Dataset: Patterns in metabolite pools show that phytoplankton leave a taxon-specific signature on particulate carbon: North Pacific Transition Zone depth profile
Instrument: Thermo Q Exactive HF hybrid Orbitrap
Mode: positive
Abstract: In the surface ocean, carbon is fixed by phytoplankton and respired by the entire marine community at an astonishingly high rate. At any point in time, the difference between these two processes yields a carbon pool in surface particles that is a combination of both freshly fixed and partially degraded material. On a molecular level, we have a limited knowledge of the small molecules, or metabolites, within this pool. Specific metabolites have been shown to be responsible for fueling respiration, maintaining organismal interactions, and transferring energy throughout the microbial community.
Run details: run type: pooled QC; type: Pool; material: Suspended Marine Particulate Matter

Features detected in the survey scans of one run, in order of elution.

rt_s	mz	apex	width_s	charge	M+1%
414	236.124	5.2e4	11	-	-
414	269.086	4.6e4	7	-	-
415	75.905	2.5e5	15	-	-
415	76.027	1.3e5	19	-	-
415	235.081	9.9e4	103	-	-
415	522.416	7.4e4	23	-	-
415	104.107	6.5e4	17	-	-
415	163.133	5.3e4	22	-	-
415	99.092	4.7e4	24	-	-
416	553.977	1.1e5	20	-	-
416	180.027	6.8e4	22	-	-
416	181.155	6.4e4	7	-	-
416	387.978	5.5e4	28	-	-
416	214.069	4.9e4	9	-	-
416	277.151	4.7e4	14	-	-
417	76.042	1.9e5	5	-	-
417	76.125	1.3e5	6	-	-
417	345.120	9.1e4	9	-	-
417	101.060	5.4e4	12	-	-
417	216.124	4.4e4	24	-	-
417	76.093	8.2e4	19	-	-
417	134.033	6.2e4	15	-	-
417	521.934	3.8e4	5	-	-
418	114.055	6.3e4	25	-	-
418	365.159	4.1e4	7	-	-
419	151.035	6.1e4	26	-	-
419	357.098	4.4e4	18	-	-
419	163.075	3.7e4	8	-	-
420	153.066	4.6e4	10	-	-
420	166.071	3.3e4	16	-	-
421	94.040	6.4e4	14	-	-
421	329.125	6.2e4	46	-	-
421	244.118	4.2e4	8	-	-
421	166.083	4.1e4	24	-	-
421	109.102	3.6e4	14	-	-
422	113.048	1.3e5	9	-	-
422	256.300	6.6e4	79	-	-
422	313.143	4.7e4	23	-	-
422	150.077	4.7e4	18	-	-
422	124.112	4.1e4	18	-	-
